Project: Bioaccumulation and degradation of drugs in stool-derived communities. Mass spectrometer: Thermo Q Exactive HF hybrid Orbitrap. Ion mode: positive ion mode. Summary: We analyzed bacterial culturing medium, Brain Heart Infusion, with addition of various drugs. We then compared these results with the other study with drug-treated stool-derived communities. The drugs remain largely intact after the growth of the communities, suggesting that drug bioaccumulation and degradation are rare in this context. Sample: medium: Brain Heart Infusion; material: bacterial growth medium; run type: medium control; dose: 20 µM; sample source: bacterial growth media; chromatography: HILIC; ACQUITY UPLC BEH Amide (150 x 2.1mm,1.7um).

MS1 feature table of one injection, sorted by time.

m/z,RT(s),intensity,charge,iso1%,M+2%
780.4976,168,8.7e5,-,-,-
650.3670,168,8.5e5,-,-,-
438.2536,168,7.9e5,-,-,-
598.3922,168,7.8e5,-,-,-
245.1262,168,7.8e5,-,-,-
61.0326,168,7.7e5,-,-,-
423.2355,168,6.9e5,-,-,-
687.3926,168,6.6e5,-,-,-
63.2034,168,6.6e5,-,-,-
409.2443,168,6.5e5,-,-,-
297.1077,168,6.5e5,-,-,-
261.1937,168,5.6e5,-,-,-
63.0637,168,5.3e5,-,-,-
213.0159,168,4.2e5,-,-,-
376.1910,168,4.2e5,-,-,-
449.2243,168,4.1e5,-,-,-
319.1400,169,2.8e6,-,-,-
588.2993,169,1.8e6,-,-,-
431.2135,169,1.7e6,-,-,-
274.1395,169,1.2e6,-,-,-
227.1027,169,1.1e6,-,-,-
442.2774,169,6.2e5,-,-,-
342.0701,169,5.8e5,-,-,-
63.2591,169,3.6e5,-,-,-
345.1884,169,3.5e5,-,-,-
362.1557,169,2.7e6,-,-,-
302.1348,169,1.8e6,-,-,-
199.0826,169,1.5e6,-,-,-
398.2039,169,1.4e6,-,-,-
428.2866,169,1.3e6,-,-,-
192.0866,169,1.2e6,-,-,-
390.1983,169,1.0e6,-,-,-
239.1504,169,1.0e6,-,-,-
65.0485,169,8.0e5,-,-,-
531.2771,169,7.8e5,-,-,-
359.1560,169,7.5e5,-,-,-
460.3130,169,7.5e5,-,-,-
660.3199,169,7.0e5,-,-,-
65.0495,169,6.2e5,-,-,-
70.0293,169,5.9e5,-,-,-
72.0499,169,5.9e5,-,-,-
457.2407,169,4.8e5,-,-,-
631.3230,169,4.0e6,1,27,-
151.0793,169,2.7e6,-,-,-
385.1291,169,2.6e6,1,15,-
620.2772,169,1.9e6,-,-,-
453.2456,169,1.4e6,-,-,-
149.0576,169,1.4e6,-,-,-
436.2401,169,1.4e6,-,-,-
248.1241,169,1.3e6,-,-,-
393.2245,169,1.1e6,-,-,-
333.1769,169,1.0e6,-,-,-
299.1003,169,1.0e6,-,-,-
74.0242,169,1.0e6,-,-,-
370.2085,169,9.4e5,-,-,-
387.1990,169,9.4e5,-,-,-
150.0760,169,8.8e5,-,-,-
134.0579,169,8.7e5,-,-,-
131.0340,169,8.4e5,-,-,-
156.0768,169,8.2e5,-,-,-
155.0427,169,8.0e5,-,-,-
98.0240,169,7.6e5,-,-,-
391.1821,169,6.7e5,-,-,-
171.0764,169,6.1e5,-,-,-
647.3608,169,5.6e5,-,-,-
367.1718,169,5.5e5,-,-,-
186.1237,169,5.2e5,-,-,-
377.2214,169,4.8e5,-,-,-
446.2981,169,4.6e5,-,-,-
188.1758,170,4.2e6,1,8,-
359.2403,170,3.9e6,1,13,-
389.2506,170,3.1e6,1,15,-
282.1184,170,2.9e6,1,12,-
201.0871,170,2.7e6,-,-,-
678.3204,170,2.3e6,-,-,-
275.1251,170,2.0e6,-,-,-
343.1727,170,1.9e6,-,-,-
162.0761,170,1.3e6,-,-,-
402.2713,170,1.2e6,-,-,-
189.0870,170,1.1e6,-,-,-
264.1082,170,7.3e5,-,-,-
85.0288,170,7.0e5,-,-,-
417.1981,170,5.8e5,-,-,-
540.2754,170,3.9e5,-,-,-
159.0765,170,4.4e6,1,9,-
203.1392,170,4.3e6,-,-,-
238.1550,170,3.0e6,-,-,-
301.1507,170,3.0e6,-,-,-
566.2936,170,2.4e6,-,-,-
283.6503,170,1.9e6,2,27,-
379.2089,170,1.4e6,-,-,-
373.2557,170,1.4e6,-,-,-
359.1924,170,1.2e6,-,-,-
218.1864,170,1.1e6,-,-,-
354.2135,170,9.9e5,-,-,-
332.2377,170,9.5e5,-,-,-
371.2405,170,8.8e5,-,-,-
178.0903,170,8.0e5,-,-,-
113.0712,170,7.6e5,-,-,-
388.2190,170,6.3e5,-,-,-
228.1707,170,5.7e5,-,-,-
241.6578,170,5.4e5,-,-,-
422.2397,170,5.1e5,-,-,-
272.1241,170,4.8e5,-,-,-
238.0451,170,4.8e5,-,-,-
610.3331,170,4.7e5,-,-,-
429.2900,170,4.6e5,-,-,-
114.0664,170,4.3e5,-,-,-
476.2353,170,4.1e5,-,-,-
480.2574,170,3.7e5,-,-,-
494.2715,170,3.6e5,-,-,-
326.1824,170,3.8e6,1,19,-
204.0979,170,3.0e6,-,-,-
458.2243,170,2.2e6,1,18,-
131.1292,170,2.0e6,-,-,-
212.1393,170,1.9e6,-,-,-
364.1534,170,1.8e6,-,-,-
447.2275,170,1.7e6,2,55,-
198.0527,170,1.4e6,-,-,-
415.1936,170,1.4e6,-,-,-
408.2342,170,1.3e6,-,-,-
365.2183,170,9.4e5,-,-,-
254.1500,170,6.9e5,-,-,-
458.2974,170,6.9e5,-,-,-
232.1190,170,6.8e5,-,-,-
189.1234,170,6.8e5,-,-,-
99.3035,170,5.6e5,-,-,-
552.2303,171,4.6e6,1,27,-
170.0924,171,3.4e6,-,-,-
454.3025,171,2.9e6,1,23,-
274.2124,171,2.6e6,-,-,-
713.4192,171,2.2e6,1,46,-
227.6548,171,1.9e6,2,28,-
533.2673,171,8.1e5,2,75,-
649.8634,171,6.8e5,-,-,-
374.2033,171,5.8e5,-,-,-
451.2304,171,4.5e5,-,-,-
264.1686,171,4.5e5,-,-,-
474.2920,171,4.5e5,-,-,-
172.1206,171,4.0e5,-,-,-
272.1968,171,4.0e5,-,-,-
290.1347,171,4.4e6,1,9,-
644.3072,171,3.8e6,1,36,-
341.2183,171,2.7e6,-,-,-
723.3643,171,2.7e6,3,114,-
315.1661,171,2.1e6,-,-,-
213.1710,171,1.6e6,-,-,-
343.2341,171,1.6e6,-,-,-
502.2988,171,1.4e6,-,-,-
511.2505,171,1.4e6,1,34,-
211.1077,171,1.4e6,-,-,-
519.2927,171,1.3e6,-,-,-
319.1500,171,1.1e6,-,-,-
164.1288,171,7.8e5,-,-,-
131.3327,171,7.4e5,-,-,-
372.1880,171,7.0e5,-,-,-
385.2199,171,6.7e5,-,-,-
157.1336,171,6.5e5,-,-,-
434.2245,171,6.3e5,-,-,-
131.3358,171,5.3e5,-,-,-
488.3073,171,5.1e5,-,-,-
427.2302,171,5.0e5,-,-,-
173.0210,171,4.9e5,-,-,-
423.2229,171,3.9e5,-,-,-
425.1662,171,3.7e5,-,-,-
626.3138,171,3.5e5,-,-,-
387.1874,172,2.2e6,-,-,-
463.2037,172,2.1e6,1,18,41
234.0973,172,2.1e6,-,-,-
442.7477,172,2.0e6,2,51,-
443.2180,172,1.7e6,2,76,-
348.0704,172,1.5e6,-,-,-
351.2028,172,1.4e6,-,-,-
278.1349,172,1.3e6,-,-,-
450.2571,172,1.1e6,1,34,40
428.2140,172,1.0e6,-,-,-
679.6842,172,8.8e5,3,134,-
287.1171,172,8.0e5,-,-,-
288.2277,172,7.9e5,-,-,-
507.2688,172,6.8e5,-,-,-
596.3767,172,5.7e5,-,-,-
369.7293,172,5.4e5,-,-,-
529.3343,172,5.1e5,-,-,-
251.6528,172,4.6e5,-,-,-
268.1655,172,4.3e5,-,-,-
103.1233,172,4.1e5,-,-,-
757.3742,172,4.1e5,-,-,-
252.1078,172,3.9e6,1,11,-
428.2617,172,2.4e6,1,17,-
600.2990,172,2.3e6,1,33,-
365.1055,172,1.2e6,-,-,-
559.2720,172,1.0e6,-,-,-
409.2201,172,9.6e5,-,-,-
358.1719,172,8.5e5,-,-,-
403.1824,172,8.3e5,-,-,-
318.1297,172,7.9e5,-,-,-
174.1602,172,7.4e5,-,-,-
214.6345,172,7.1e5,-,-,-
485.2352,172,6.7e5,-,-,-
325.1131,172,6.0e5,-,-,-
